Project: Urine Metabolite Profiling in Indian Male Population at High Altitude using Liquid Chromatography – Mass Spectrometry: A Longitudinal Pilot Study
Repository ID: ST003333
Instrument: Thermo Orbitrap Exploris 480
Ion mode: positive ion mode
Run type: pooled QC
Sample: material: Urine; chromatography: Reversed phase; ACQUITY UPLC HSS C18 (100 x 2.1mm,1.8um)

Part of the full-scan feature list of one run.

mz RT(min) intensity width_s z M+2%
189.0870 0.93 9.2e6 5 - -
115.0502 0.93 8.6e6 4 - -
161.0921 0.93 8.3e6 6 - -
230.1519 0.93 8.2e6 5 - -
328.0754 0.93 8.2e6 4 - -
250.0381 0.93 7.2e6 4 - -
335.0687 0.93 5.7e6 6 - -
283.0418 0.93 5.4e6 6 - -
390.1521 0.93 5.4e6 7 - -
227.1028 0.93 4.5e6 6 - -
274.0923 0.93 4.5e6 5 - -
227.0431 0.93 4.3e6 5 - -
697.2273 0.93 3.9e6 10 1 -
172.0605 0.93 3.6e6 6 - -
142.0863 0.93 3.3e6 11 - -
275.0362 0.93 3.2e6 5 - -
183.0686 0.93 2.6e6 7 - -
302.1460 0.93 2.6e6 5 - -
232.9883 0.93 2.5e6 4 - -
260.0880 0.93 2.4e6 7 - -
154.0976 0.95 1.6e7 6 - -
177.0871 0.95 1.5e7 4 - -
188.1030 0.95 1.1e7 6 - -
199.0691 0.95 7.2e6 6 - -
133.0608 0.95 6.9e6 4 - -
314.0848 0.95 5.5e6 6 - -
364.1176 0.95 4.1e6 5 - -
334.9658 0.95 3.6e6 4 - -
219.0089 0.95 3.4e6 8 - -
363.0294 0.95 3.1e6 4 - -
204.0867 0.95 2.9e6 6 - -
315.0491 0.95 2.6e6 4 - -
407.0310 0.95 2.6e6 4 - -
245.1135 0.95 2.4e6 10 - -
330.0586 0.95 2.4e6 5 - -
155.0428 0.95 2.4e6 4 - -
203.0350 0.96 2.0e7 8 - -
341.0474 0.96 1.4e7 6 1 -
201.1599 0.96 6.8e6 5 - -
426.0639 0.96 5.6e6 6 - -
313.0645 0.98 1.2e7 5 - -
256.0310 0.98 8.2e6 5 - -
102.0914 0.98 7.4e6 4 - -
197.0534 0.98 7.2e6 5 - -
329.0384 0.98 5.3e6 5 - -
252.0537 0.98 3.3e6 5 - -
134.0448 0.98 3.1e6 6 - -
137.0268 0.98 3.0e6 5 - -
242.0153 0.98 3.0e6 4 - -
357.2248 0.98 2.7e6 5 - -
339.1553 0.98 2.7e6 4 - -
206.0482 0.98 2.5e6 5 - -
291.0825 0.98 2.3e6 4 - -
130.0499 1.00 2.2e7 12 - -
527.1586 1.00 1.6e7 11 1 -
469.1062 1.00 1.0e7 6 1 -
163.0424 1.00 9.7e6 8 - -
173.0922 1.00 9.0e6 5 - -
231.1705 1.00 6.7e6 6 - -
199.1554 1.00 6.5e6 4 - -
186.0874 1.00 6.1e6 7 - -
198.0374 1.00 5.7e6 8 - -
152.0568 1.00 5.7e6 4 - -
248.1130 1.00 5.6e6 5 - -
543.1326 1.00 4.4e6 10 - -
136.0370 1.00 4.4e6 6 - -
218.1268 1.00 4.0e6 6 - -
203.1358 1.00 3.8e6 9 - -
379.0324 1.00 3.5e6 6 - -
491.0880 1.00 3.0e6 5 - -
241.0796 1.00 2.9e6 9 - -
395.0062 1.00 2.8e6 7 - -
285.0485 1.00 2.7e6 8 - -
211.1052 1.00 2.6e6 5 - -
100.0757 1.01 1.3e7 6 - -
254.0886 1.01 9.6e6 4 - -
185.1286 1.01 8.5e6 6 - -
291.1067 1.01 4.9e6 5 - -
239.1392 1.01 4.6e6 4 - -
604.2450 1.01 3.9e6 6 - -
241.1298 1.01 3.8e6 4 - -
270.1217 1.01 3.1e6 6 - -
345.1408 1.01 2.8e6 5 - -
626.2265 1.01 2.4e6 6 - -
402.9825 1.01 2.4e6 7 - -
181.0721 1.03 2.1e7 4 - -
283.0329 1.03 2.0e7 4 - -
104.0706 1.03 1.2e7 9 - -
124.0394 1.03 7.7e6 6 - -
155.0452 1.03 5.3e6 5 - -
511.1288 1.03 5.0e6 4 - -
110.0713 1.03 4.9e6 8 - -
380.1180 1.03 4.1e6 5 - -
631.0770 1.03 4.0e6 6 - -
166.0863 1.03 3.1e6 5 - -
278.1236 1.03 2.9e6 6 - -
150.0773 1.04 1.9e7 4 - -
145.1336 1.04 1.9e7 3 - -
178.0534 1.04 1.8e7 6 - -
112.0506 1.04 1.7e7 4 - -
357.0503 1.04 1.5e7 7 1 -
209.0558 1.04 1.5e7 5 - -
689.2111 1.04 1.5e7 4 - -
168.1132 1.04 1.3e7 4 - -
451.1576 1.04 1.2e7 5 - -
369.1295 1.04 1.1e7 3 - -
368.1568 1.04 9.3e6 4 - -
243.1453 1.04 9.3e6 4 - -
286.1510 1.04 8.2e6 5 - -
256.1042 1.04 6.1e6 6 - -
157.0721 1.04 5.7e6 11 - -
154.0500 1.04 4.9e6 7 - -
179.0452 1.04 4.3e6 3 - -
145.0496 1.04 4.1e6 5 - -
150.0551 1.04 4.0e6 4 - -
184.1082 1.04 3.9e6 3 - -
128.1070 1.04 3.7e6 4 - -
173.0785 1.04 3.6e6 5 - -
623.1017 1.04 3.2e6 6 - -
153.0581 1.04 3.2e6 6 - -
328.1142 1.04 3.0e6 4 - -
357.2135 1.04 2.6e6 6 - -
155.0816 1.04 2.4e6 13 - -
172.0969 1.06 2.2e7 4 - -
126.0662 1.06 1.7e7 4 - -
239.2251 1.06 1.5e7 4 - -
273.1083 1.06 9.0e6 4 - -
283.1171 1.06 8.8e6 3 - -
243.1705 1.06 7.8e6 4 - -
344.1455 1.06 7.4e6 4 - -
102.1253 1.06 6.8e6 5 - -
206.1137 1.06 6.6e6 6 - -
233.1862 1.06 6.0e6 6 - -
171.1492 1.06 6.0e6 6 - -
315.1777 1.06 5.6e6 4 - -
226.3720 1.06 4.9e6 7 - -
416.1304 1.06 4.0e6 5 - -
221.0646 1.06 3.2e6 10 - -
159.1145 1.06 2.9e6 5 - -
243.2069 1.08 1.2e7 5 1 -
247.1290 1.08 9.1e6 10 1 -
302.0871 1.08 7.7e6 5 - -
144.1132 1.08 6.8e6 4 - -
133.0318 1.08 6.0e6 7 - -
238.0746 1.08 3.9e6 14 - -
291.1123 1.08 3.7e6 5 - -
327.1301 1.08 3.7e6 6 - -
104.0529 1.08 2.4e6 4 - -
160.0969 1.09 2.3e7 5 - -
344.0591 1.09 1.8e7 6 1 -
199.0827 1.09 9.6e6 12 - -
126.0914 1.09 8.3e6 5 - -
168.0656 1.09 7.3e6 8 - -
186.1126 1.09 6.0e6 4 - -
331.1978 1.09 5.9e6 4 - -
164.0683 1.09 3.9e6 5 - -
233.1497 1.09 3.2e6 7 - -
435.1361 1.09 2.7e6 4 - -
138.0550 1.11 1.0e7 6 - -
360.0331 1.11 9.1e6 6 - -
186.0762 1.11 7.2e6 5 - -
212.0531 1.11 6.6e6 6 - -
137.0598 1.11 6.5e6 4 - -
211.1191 1.11 6.4e6 5 - -
154.0863 1.11 6.3e6 5 - -
304.0665 1.11 6.1e6 6 - -
255.1453 1.11 6.1e6 5 - -
226.0688 1.11 4.7e6 5 - -
176.1282 1.11 3.6e6 4 - -
201.1236 1.11 3.2e6 7 - -
124.0757 1.11 3.1e6 6 - -
244.0929 1.11 2.7e6 6 - -
192.0691 1.11 2.6e6 9 - -
259.1403 1.11 2.5e6 5 - -
123.0553 1.12 1.6e7 3 - -
184.0581 1.12 1.4e7 8 1 -
158.0925 1.12 1.0e7 7 - -
360.1405 1.12 9.7e6 5 - -
228.0981 1.12 4.4e6 4 - -
252.0981 1.12 3.5e6 4 - -
102.0550 1.12 3.4e6 12 - -
255.1342 1.14 2.0e7 4 1 -
167.0695 1.14 1.8e7 4 - -
140.0343 1.14 1.6e7 6 - -
305.0982 1.14 7.8e6 5 1 -
149.0458 1.14 7.2e6 4 - -
327.0801 1.14 6.4e6 6 - -
167.0564 1.14 6.1e6 5 - -
230.1520 1.14 6.1e6 6 - -
148.0605 1.14 5.7e6 6 - -
229.1622 1.14 5.6e6 6 - -
263.1103 1.14 4.8e6 5 - -
229.1608 1.14 4.8e6 8 - -
204.0979 1.14 4.1e6 4 - -
499.1167 1.14 3.3e6 7 - -
225.0429 1.14 3.0e6 5 - -
368.1069 1.14 2.8e6 5 - -
138.0663 1.14 2.5e6 9 - -
278.0695 1.14 2.3e6 4 - -
156.0769 1.16 2.2e7 6 1 26
